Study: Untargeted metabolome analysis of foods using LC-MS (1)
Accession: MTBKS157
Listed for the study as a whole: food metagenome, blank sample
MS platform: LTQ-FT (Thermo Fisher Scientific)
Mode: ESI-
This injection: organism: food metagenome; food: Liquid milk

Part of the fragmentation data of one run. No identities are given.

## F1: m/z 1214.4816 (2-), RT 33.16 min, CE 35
mass_to_charge: [661.5883, 662.4958, 1083.5740, 1092.7716, 1132.7926, 1134.9172, 1141.5396, 1142.2109, 1147.5403, 1148.1835, 1156.7288, 1165.6218, 1166.2834, 1183.6046, 1187.3485, 1196.6912, 1669.8481, 1670.8927]
int: [6, 4, 20, 20, 34, 5, 25, 5, 21, 22, 100, 43, 16, 7, 4, 41, 4, 3]

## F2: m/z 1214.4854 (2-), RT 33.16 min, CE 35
mass_to_charge: [594.4598, 1074.3865, 1077.5156, 1083.6042, 1092.4675, 1132.4418, 1134.4182, 1138.6541, 1141.5696, 1143.6351, 1147.6426, 1156.5646, 1165.6428, 1187.7301, 1196.6082, 1669.6102, 1700.8055, 1798.8820]
int: [5, 10, 7, 36, 17, 16, 10, 8, 23, 8, 17, 100, 62, 13, 39, 6, 13, 9]

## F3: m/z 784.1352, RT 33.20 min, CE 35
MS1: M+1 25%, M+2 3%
mass_to_charge: [346.1260, 437.1812, 517.0685]
int: [32, 100, 3]

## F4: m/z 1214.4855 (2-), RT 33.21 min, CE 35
mass_to_charge: [661.5033, 1074.7551, 1083.3676, 1084.0151, 1092.7659, 1132.7107, 1135.1388, 1141.6650, 1147.7507, 1150.8318, 1156.7894, 1165.7397, 1187.5114, 1188.3164, 1196.7057, 1670.5616, 1719.6200, 1798.6779]
int: [3, 3, 10, 11, 18, 22, 3, 26, 33, 5, 100, 72, 3, 3, 42, 3, 3, 5]

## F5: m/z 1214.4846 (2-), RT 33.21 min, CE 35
mass_to_charge: [594.4904, 710.2893, 812.4153, 1020.1909, 1074.6201, 1083.6096, 1092.6187, 1119.5347, 1132.6270, 1134.5760, 1141.5754, 1147.5736, 1156.5643, 1165.5137, 1196.4604, 1651.5177, 1700.5153, 1798.7482]
int: [5, 6, 6, 6, 13, 21, 18, 5, 11, 8, 34, 32, 93, 100, 48, 9, 8, 11]

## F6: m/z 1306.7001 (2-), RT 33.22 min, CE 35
mass_to_charge: [624.4517, 1047.7866, 1079.6769, 1080.6967, 1097.8369, 1219.6251, 1228.6703, 1229.3528, 1276.8911, 1277.5667, 1286.0312, 1289.3641, 1516.7296, 1874.0616, 1875.1056, 1968.3513, 1971.0817, 1972.1121]
int: [4, 2, 5, 3, 2, 3, 4, 6, 2, 4, 18, 7, 2, 5, 4, 100, 10, 10]

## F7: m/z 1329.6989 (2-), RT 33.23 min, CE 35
mass_to_charge: [1006.4600, 1286.1152, 1311.9685, 1853.4105, 1876.2135, 1934.8573, 1946.9083, 1969.1730, 1972.5553, 1983.8538, 1995.0968]
int: [15, 8, 21, 3, 10, 7, 11, 6, 19, 3, 100]

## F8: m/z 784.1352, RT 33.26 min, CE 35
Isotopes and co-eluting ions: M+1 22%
mass_to_charge: [346.2260, 437.1976, 517.1553]
int: [30, 100, 4]

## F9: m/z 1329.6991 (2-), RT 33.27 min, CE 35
mass_to_charge: [1048.4495, 1239.2444, 1247.6776, 1269.4384, 1285.2948, 1312.1106, 1312.7522, 1356.7076, 1576.6652, 1899.5707, 1951.8829, 1955.2030, 1971.2346, 1975.6261, 1992.6261, 1996.0927, 1998.8723]
int: [25, 38, 100, 71, 29, 97, 70, 25, 83, 33, 26, 41, 18, 60, 26, 18, 27]

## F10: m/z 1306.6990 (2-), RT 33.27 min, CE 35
mass_to_charge: [624.4358, 1047.8477, 1079.6536, 1171.7981, 1220.1337, 1228.8075, 1229.4431, 1276.9778, 1277.7783, 1286.1704, 1289.8328, 1515.7423, 1516.7648, 1874.0861, 1874.9635, 1954.1207, 1970.9833, 1972.0035]
int: [39, 19, 37, 16, 14, 28, 10, 24, 13, 100, 17, 34, 13, 17, 15, 10, 82, 33]

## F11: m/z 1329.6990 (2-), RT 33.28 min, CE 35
mass_to_charge: [1029.8291, 1294.2393, 1299.0345, 1304.1917, 1312.1141, 1732.9363, 1874.4354, 1913.1907, 1960.7639, 1962.4167, 1976.1451, 1977.8856, 1988.3058, 1995.6404]
int: [32, 47, 24, 56, 100, 39, 6, 15, 8, 38, 16, 17, 90, 6]

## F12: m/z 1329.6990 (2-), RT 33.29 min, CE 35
mass_to_charge: [384.0426, 908.4603, 1198.6499, 1238.9326, 1290.0813, 1293.9342, 1303.8530, 1305.7708, 1311.4155, 1349.1685, 1528.1030, 1601.0676, 1625.1044, 1731.4164, 1910.0652, 1936.8795, 1973.9705, 1979.4700]
int: [19, 23, 100, 30, 66, 11, 67, 38, 29, 29, 22, 13, 16, 6, 11, 10, 20, 19]

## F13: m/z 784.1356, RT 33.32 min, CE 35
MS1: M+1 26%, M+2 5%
mass_to_charge: [346.2256, 437.1267, 516.9361, 517.5402, 765.9976]
int: [37, 100, 3, 3, 3]

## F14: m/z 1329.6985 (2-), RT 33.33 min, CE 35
mass_to_charge: [970.0739, 1017.6061, 1183.5645, 1190.2549, 1207.4911, 1282.2175, 1290.6833, 1302.8928, 1303.5774, 1304.3461, 1305.6016, 1311.7156, 1312.3633, 1374.4398, 1417.7832, 1949.4889, 1973.3405, 1983.6676]
int: [19, 16, 39, 11, 44, 17, 9, 16, 39, 42, 24, 100, 17, 12, 11, 6, 38, 9]

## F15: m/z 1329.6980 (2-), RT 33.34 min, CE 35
mass_to_charge: [605.4634, 659.4283, 1253.6252, 1295.1241, 1304.2681, 1308.1602, 1315.6171, 1375.7766, 1644.0128, 1710.9778, 1865.0612, 1919.9465, 1965.9061, 1976.1423, 1984.4172]
int: [52, 49, 53, 43, 16, 100, 50, 42, 18, 54, 45, 14, 64, 14, 14]

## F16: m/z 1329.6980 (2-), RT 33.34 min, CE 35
mass_to_charge: [1077.1133, 1189.7693, 1247.5094, 1251.6405, 1272.4618, 1279.7255, 1297.8799, 1302.4900, 1303.2450, 1307.9475, 1311.2622, 1312.7017, 1633.6144, 1708.6476, 1942.5994, 1954.9777, 1984.8435, 1994.8427]
int: [16, 38, 19, 21, 19, 10, 25, 22, 68, 24, 100, 10, 5, 6, 7, 8, 7, 10]

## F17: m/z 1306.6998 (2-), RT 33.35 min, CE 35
mass_to_charge: [624.3831, 1048.0437, 1079.5753, 1180.0265, 1219.8396, 1220.7793, 1228.7291, 1229.3888, 1276.9612, 1277.8525, 1286.0527, 1289.2014, 1289.9170, 1515.7494, 1953.9144, 1955.0460, 1970.9626, 1971.9847]
int: [36, 18, 34, 17, 19, 25, 29, 17, 50, 28, 100, 15, 26, 33, 16, 16, 52, 53]

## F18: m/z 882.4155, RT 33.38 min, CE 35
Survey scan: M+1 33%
mass_to_charge: [466.2874, 611.3409, 708.4576, 726.4819, 785.5114, 822.2842, 840.5037, 846.4352, 847.4459, 864.4272, 865.4847]
int: [8, 2, 23, 3, 7, 2, 10, 3, 9, 13, 100]

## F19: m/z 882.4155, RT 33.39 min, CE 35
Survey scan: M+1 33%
mass_to_charge: [397.2881, 466.2570, 467.2779, 708.3385, 709.4818, 726.5812, 768.3519, 785.5558, 840.4203, 841.5421, 847.4225, 848.5864, 864.6332, 865.5228, 866.4981]
int: [2, 9, 2, 22, 8, 3, 4, 3, 8, 4, 11, 6, 19, 100, 36]

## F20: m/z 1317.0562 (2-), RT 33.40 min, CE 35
mass_to_charge: [1188.3707, 1195.1992, 1226.2977, 1227.0867, 1235.1805, 1244.0468, 1244.6940, 1249.5980, 1250.6716, 1282.2319, 1287.2697, 1290.3616, 1291.1012, 1299.0905, 1299.7162, 1350.5511, 1609.7684, 1707.5791]
int: [8, 12, 10, 13, 72, 66, 15, 24, 8, 24, 8, 31, 54, 99, 100, 10, 9, 8]

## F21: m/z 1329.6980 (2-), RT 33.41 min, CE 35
mass_to_charge: [930.3583, 1190.5127, 1213.7980, 1250.8282, 1304.2422, 1307.2881, 1309.1489, 1312.0435, 1313.1311, 1356.9646, 1646.2550, 1805.4979, 1954.2126, 1961.1135, 1975.3289, 1978.0686, 1987.6327, 1996.3083]
int: [13, 14, 15, 29, 7, 14, 47, 71, 9, 40, 12, 10, 16, 10, 23, 7, 21, 100]

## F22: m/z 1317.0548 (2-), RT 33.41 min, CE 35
mass_to_charge: [1195.4071, 1226.2426, 1227.0867, 1232.6987, 1235.1328, 1235.7578, 1244.4207, 1245.1058, 1249.4742, 1250.5791, 1282.2850, 1290.3939, 1291.4139, 1292.1414, 1299.1221, 1299.7302, 1300.6078, 1708.7469]
int: [11, 6, 8, 5, 15, 24, 54, 7, 8, 5, 9, 10, 35, 5, 24, 100, 13, 5]

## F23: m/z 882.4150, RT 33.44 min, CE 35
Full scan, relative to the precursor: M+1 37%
mass_to_charge: [397.3303, 466.3672, 708.4529, 726.3451, 768.5588, 785.4510, 822.5096, 840.4761, 847.4585, 848.4467, 864.9993, 865.6547]
int: [2, 15, 40, 4, 3, 4, 5, 14, 17, 2, 70, 100]

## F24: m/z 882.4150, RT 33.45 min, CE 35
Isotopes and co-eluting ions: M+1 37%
mass_to_charge: [397.2972, 466.2734, 708.4024, 709.4067, 768.3370, 785.5837, 840.4537, 841.5473, 847.6175, 848.5327, 864.7134, 865.5139, 866.4849]
int: [3, 9, 21, 10, 3, 4, 9, 6, 11, 5, 16, 100, 47]

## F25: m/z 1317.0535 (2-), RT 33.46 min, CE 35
mass_to_charge: [1186.1370, 1195.3116, 1217.7988, 1226.2460, 1227.1968, 1232.4951, 1235.2927, 1244.0703, 1244.6901, 1249.7190, 1282.0216, 1282.6785, 1290.5186, 1291.3828, 1299.3152, 1300.2213, 1350.6371, 1707.5360]
int: [6, 6, 7, 11, 7, 5, 41, 39, 12, 13, 9, 6, 18, 28, 100, 16, 6, 6]

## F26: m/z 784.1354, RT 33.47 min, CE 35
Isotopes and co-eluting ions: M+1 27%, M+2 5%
mass_to_charge: [286.8056, 346.1131, 347.2248, 437.1724, 438.1210, 456.0637, 468.3596, 517.7228, 518.3765, 582.6426, 687.5593, 748.5488, 763.0526, 766.9484]
int: [2, 63, 24, 100, 78, 4, 3, 2, 3, 3, 2, 3, 10, 2]

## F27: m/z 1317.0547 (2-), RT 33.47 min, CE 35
mass_to_charge: [908.6805, 1186.4951, 1187.3993, 1218.5396, 1226.0614, 1227.2302, 1235.4775, 1236.2234, 1244.4540, 1245.1221, 1249.6210, 1250.5883, 1282.7070, 1287.2833, 1290.8036, 1291.6426, 1299.7079, 1300.6416]
int: [4, 6, 5, 5, 4, 9, 27, 8, 38, 14, 7, 6, 17, 5, 13, 28, 100, 11]

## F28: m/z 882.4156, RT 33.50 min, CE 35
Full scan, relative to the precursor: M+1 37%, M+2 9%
mass_to_charge: [448.0769, 466.2086, 597.4432, 708.4958, 768.5135, 785.4672, 840.5265, 847.5575, 864.4722, 865.5168]
int: [2, 11, 3, 21, 5, 5, 13, 7, 20, 100]

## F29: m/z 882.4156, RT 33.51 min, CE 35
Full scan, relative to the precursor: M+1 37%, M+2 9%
mass_to_charge: [466.2341, 708.4379, 709.5292, 785.4997, 822.5079, 840.4848, 841.4208, 847.5206, 848.5453, 865.3928, 866.4741]
int: [7, 17, 8, 5, 2, 8, 2, 11, 6, 100, 39]

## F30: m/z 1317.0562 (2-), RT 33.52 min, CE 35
mass_to_charge: [988.4238, 1212.7509, 1218.4286, 1226.2228, 1227.2885, 1234.9843, 1235.6676, 1244.2538, 1249.5881, 1277.2218, 1282.1443, 1290.7324, 1291.6653, 1299.0305, 1299.7126, 1332.5533, 1609.6600, 1707.5017]
int: [14, 11, 12, 9, 11, 33, 28, 62, 20, 8, 12, 68, 45, 82, 100, 15, 14, 11]

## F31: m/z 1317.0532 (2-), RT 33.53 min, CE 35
mass_to_charge: [1178.9824, 1195.3552, 1232.5320, 1235.5060, 1236.1194, 1244.4822, 1245.1694, 1249.7102, 1250.5507, 1282.5947, 1286.4196, 1290.4048, 1291.5664, 1299.6389, 1300.6162, 1350.3274, 1708.6169, 1975.4769]
int: [4, 4, 5, 16, 5, 35, 8, 6, 5, 5, 5, 6, 19, 100, 8, 4, 5, 8]

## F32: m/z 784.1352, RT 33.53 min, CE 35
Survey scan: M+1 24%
mass_to_charge: [231.0908, 346.1100, 347.0744, 408.1870, 437.1901, 438.2174, 542.3024, 543.2123, 692.8682, 695.1225, 696.9498, 700.8604, 711.1561, 736.4345, 746.0513, 755.6015, 762.9220, 766.5858]
int: [4, 33, 12, 3, 100, 63, 5, 3, 4, 4, 5, 3, 6, 7, 3, 4, 5, 4]

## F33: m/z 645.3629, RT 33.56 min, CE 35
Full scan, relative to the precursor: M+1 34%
mass_to_charge: [276.3408, 388.9166, 427.2864, 435.3796, 532.4585, 585.5178, 596.2408, 601.0369, 603.4470, 627.4583, 628.4921]
int: [3, 3, 5, 12, 3, 18, 3, 2, 100, 11, 14]

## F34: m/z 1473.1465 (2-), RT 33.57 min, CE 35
mass_to_charge: [1186.1949, 1232.0972, 1238.5707, 1249.6234, 1280.3180, 1318.6151, 1434.0995, 1438.0118, 1443.2035, 1446.3359, 1447.3890, 1449.1141, 1455.2491, 1456.2433, 1609.6665, 1644.8270, 1662.6908, 1707.6390]
int: [5, 4, 4, 20, 4, 5, 5, 13, 8, 33, 26, 5, 100, 8, 10, 8, 11, 12]

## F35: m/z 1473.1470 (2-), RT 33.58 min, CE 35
mass_to_charge: [1220.5812, 1232.6919, 1238.7869, 1249.6477, 1250.5858, 1438.4399, 1446.8165, 1447.6808, 1449.4725, 1455.6212, 1456.8159, 1609.7418, 1644.5970, 1645.6584, 1662.8210, 1663.8558, 1707.6454, 1708.7037]
int: [4, 4, 4, 19, 5, 15, 34, 19, 4, 100, 5, 6, 6, 6, 7, 4, 7, 7]

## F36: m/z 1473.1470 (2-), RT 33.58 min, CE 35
mass_to_charge: [1141.5630, 1195.2971, 1214.1001, 1220.5151, 1249.2898, 1249.8975, 1378.8940, 1438.6582, 1443.0717, 1446.1041, 1446.9843, 1449.3607, 1455.2554, 1456.1373, 1662.6609, 1707.5627, 1713.4995, 1924.9602]
int: [6, 4, 3, 4, 10, 6, 7, 4, 7, 26, 24, 7, 100, 10, 8, 10, 4, 4]

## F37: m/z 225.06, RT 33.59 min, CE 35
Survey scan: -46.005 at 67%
mass_to_charge: [161.1190, 178.9948, 207.0501, 209.8385]
int: [4, 100, 38, 2]

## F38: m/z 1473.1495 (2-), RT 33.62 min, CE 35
mass_to_charge: [1177.6443, 1195.2004, 1231.6161, 1249.6553, 1300.5706, 1318.6326, 1434.0762, 1438.1533, 1443.3612, 1446.3236, 1447.3234, 1449.4476, 1455.3346, 1609.7252, 1626.6864, 1644.6842, 1662.6827, 1707.7006]
int: [4, 7, 3, 22, 3, 4, 5, 15, 8, 28, 28, 5, 100, 7, 4, 7, 10, 11]

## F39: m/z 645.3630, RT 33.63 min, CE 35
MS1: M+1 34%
mass_to_charge: [244.0279, 272.2466, 285.1527, 389.2064, 393.2794, 435.3723, 471.4120, 585.6470, 603.5289, 604.3585, 610.5621, 616.8236, 627.1849, 628.4230, 629.6552]
int: [5, 2, 2, 3, 5, 11, 3, 12, 100, 7, 2, 2, 8, 19, 4]

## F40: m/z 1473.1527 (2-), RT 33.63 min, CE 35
mass_to_charge: [1232.5801, 1249.5745, 1250.5723, 1318.5742, 1434.6967, 1438.4822, 1443.4167, 1446.4705, 1447.5143, 1455.1707, 1455.7990, 1609.6797, 1610.8391, 1644.7782, 1645.7108, 1662.7124, 1663.8486, 1707.6869]
int: [4, 21, 9, 5, 5, 17, 4, 27, 44, 44, 100, 9, 4, 8, 4, 11, 8, 9]

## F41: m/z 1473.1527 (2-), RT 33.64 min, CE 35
mass_to_charge: [1186.2375, 1220.6567, 1232.5365, 1249.6406, 1301.1328, 1425.2540, 1438.0912, 1438.7897, 1443.2946, 1446.2793, 1447.2484, 1455.1688, 1592.6830, 1609.7902, 1662.9287, 1678.0269, 1707.8964, 1962.9796]
int: [7, 4, 7, 10, 6, 6, 19, 4, 4, 18, 13, 100, 7, 5, 5, 6, 4, 4]

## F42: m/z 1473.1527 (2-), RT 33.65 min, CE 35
mass_to_charge: [1177.7954, 1186.7957, 1233.5881, 1249.6041, 1250.6122, 1438.5164, 1439.2688, 1443.5927, 1446.9336, 1447.9695, 1455.9125, 1456.9105, 1609.7461, 1610.7142, 1644.7189, 1645.7572, 1663.6351, 1708.4208]
int: [3, 3, 4, 12, 7, 6, 6, 5, 22, 29, 100, 7, 4, 4, 3, 5, 5, 6]

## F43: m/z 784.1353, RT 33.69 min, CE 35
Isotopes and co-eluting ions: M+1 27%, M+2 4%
mass_to_charge: [346.1746, 437.1501, 517.0845, 645.5021]
int: [40, 100, 4, 2]

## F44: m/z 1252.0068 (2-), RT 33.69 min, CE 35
mass_to_charge: [718.3856, 1089.7949, 1166.6035, 1172.0920, 1179.3082, 1181.2839, 1185.1965, 1186.0103, 1188.2565, 1194.2812, 1195.1603, 1203.2910, 1221.4351, 1228.4257, 1230.3042, 1234.8904, 1237.2581, 1687.6104]
int: [8, 5, 7, 7, 11, 49, 7, 8, 7, 29, 15, 100, 22, 8, 26, 11, 9, 8]

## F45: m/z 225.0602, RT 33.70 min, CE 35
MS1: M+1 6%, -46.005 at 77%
mass_to_charge: [101.0549, 165.0021, 179.0001, 180.9590, 197.0624, 206.9548, 209.0115]
int: [3, 3, 100, 3, 3, 31, 4]

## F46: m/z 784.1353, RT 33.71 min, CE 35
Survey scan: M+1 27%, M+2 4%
mass_to_charge: [290.0831, 346.2499, 347.1864, 408.7917, 437.1033, 438.1388, 542.8792, 582.5601, 687.5311, 697.5274, 711.1802, 747.3812, 766.5812, 777.3568]
int: [3, 76, 18, 4, 100, 85, 2, 9, 3, 5, 4, 3, 21, 9]

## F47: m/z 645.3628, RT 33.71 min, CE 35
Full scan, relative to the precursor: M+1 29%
mass_to_charge: [292.8623, 369.1857, 389.2285, 393.4683, 400.4069, 435.3671, 511.1064, 532.1395, 545.8192, 553.6769, 556.0632, 598.8846, 603.4579, 621.6205, 624.3997, 627.5258, 628.3542, 636.2707]
int: [11, 14, 8, 14, 8, 6, 11, 17, 13, 8, 8, 7, 100, 7, 17, 11, 11, 14]

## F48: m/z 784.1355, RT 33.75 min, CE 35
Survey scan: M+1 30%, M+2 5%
mass_to_charge: [255.3033, 346.1290, 408.2315, 437.1229, 517.2048]
int: [4, 39, 2, 100, 4]

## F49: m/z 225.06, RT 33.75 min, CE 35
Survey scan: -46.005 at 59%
mass_to_charge: [136.8626, 156.8311, 164.8918, 166.9805, 179.0229, 181.0104, 193.0697, 207.0857, 209.1007]
int: [3, 3, 5, 3, 100, 4, 2, 31, 3]

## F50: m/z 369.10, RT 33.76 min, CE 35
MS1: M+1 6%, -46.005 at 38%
mass_to_charge: [323.1934]
int: [100]

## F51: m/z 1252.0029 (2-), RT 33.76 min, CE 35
mass_to_charge: [941.4138, 956.8258, 1027.4938, 1031.8154, 1158.1584, 1171.1156, 1171.7808, 1176.5488, 1179.2625, 1181.1160, 1194.5117, 1203.1188, 1221.8110, 1230.1644, 1233.7467, 1377.8710, 1731.7438, 1941.9518]
int: [18, 13, 18, 20, 19, 14, 22, 38, 55, 27, 54, 100, 16, 34, 27, 14, 18, 51]

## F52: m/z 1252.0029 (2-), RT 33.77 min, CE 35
mass_to_charge: [656.6501, 855.4619, 901.6123, 1082.8293, 1131.3213, 1172.3593, 1177.6619, 1179.4882, 1180.7656, 1181.6100, 1184.9417, 1194.2257, 1195.0559, 1203.2354, 1204.1134, 1210.4261, 1221.5779, 1228.6810]
int: [11, 10, 17, 10, 16, 20, 12, 25, 17, 26, 10, 68, 29, 100, 10, 10, 14, 10]

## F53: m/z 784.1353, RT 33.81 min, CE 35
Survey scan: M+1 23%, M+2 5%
mass_to_charge: [346.1249, 437.1967, 694.5947, 737.6978]
int: [37, 100, 2, 2]

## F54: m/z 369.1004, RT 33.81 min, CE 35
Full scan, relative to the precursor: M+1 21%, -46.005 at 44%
mass_to_charge: [323.2170, 350.7882]
int: [100, 3]

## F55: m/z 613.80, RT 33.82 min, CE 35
mass_to_charge: [286.9905, 359.8193, 450.7437, 492.0443, 526.4631, 532.9155, 541.2458, 555.5609, 559.3305, 566.5782, 568.9736, 571.4638, 577.7932, 580.4144, 591.1523, 595.9599, 604.4500]
int: [10, 16, 8, 12, 15, 16, 14, 22, 40, 42, 17, 14, 30, 100, 52, 71, 27]

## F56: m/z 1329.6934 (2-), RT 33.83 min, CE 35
mass_to_charge: [1090.2098, 1212.8110, 1309.1436, 1349.2250, 1587.4803, 1819.1544, 1895.4540, 1931.8972, 1936.1693, 1960.8245, 1970.9904, 1975.3639, 1976.8065, 1977.9529, 1979.9915, 1984.3761, 1986.5365, 1989.2185]
int: [14, 32, 41, 60, 7, 6, 7, 31, 18, 100, 9, 23, 10, 6, 7, 9, 6, 16]

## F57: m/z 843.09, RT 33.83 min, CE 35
mass_to_charge: [327.1011, 400.2105, 546.4210, 564.2953, 631.4466, 647.9179, 655.3380, 683.7020, 759.3959, 781.4023, 782.8613, 794.8703, 796.4348, 824.5287, 826.8580]
int: [24, 22, 100, 23, 11, 31, 19, 43, 17, 17, 29, 11, 23, 48, 69]

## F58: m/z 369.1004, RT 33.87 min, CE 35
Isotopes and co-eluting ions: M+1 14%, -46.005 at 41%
mass_to_charge: [323.1464, 350.8758]
int: [100, 5]

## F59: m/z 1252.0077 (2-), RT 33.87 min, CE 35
mass_to_charge: [1029.3374, 1031.5066, 1131.2892, 1139.2019, 1166.8030, 1172.6364, 1181.1570, 1185.5516, 1188.0764, 1194.4299, 1203.0128, 1203.6274, 1212.7596, 1219.4835, 1221.2898, 1222.1021, 1229.9889, 1234.6532]
int: [15, 11, 10, 11, 14, 29, 48, 12, 16, 49, 96, 100, 12, 11, 14, 14, 47, 28]

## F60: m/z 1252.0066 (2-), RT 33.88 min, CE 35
mass_to_charge: [1031.5088, 1081.8757, 1131.9067, 1173.2905, 1180.0261, 1181.4351, 1186.2511, 1194.5458, 1195.2358, 1195.8573, 1202.9612, 1203.5731, 1204.2668, 1228.6711, 1230.5663, 1231.2529, 1235.1819, 1238.0695]
int: [8, 8, 7, 19, 7, 14, 10, 26, 10, 10, 25, 100, 14, 6, 7, 5, 12, 7]
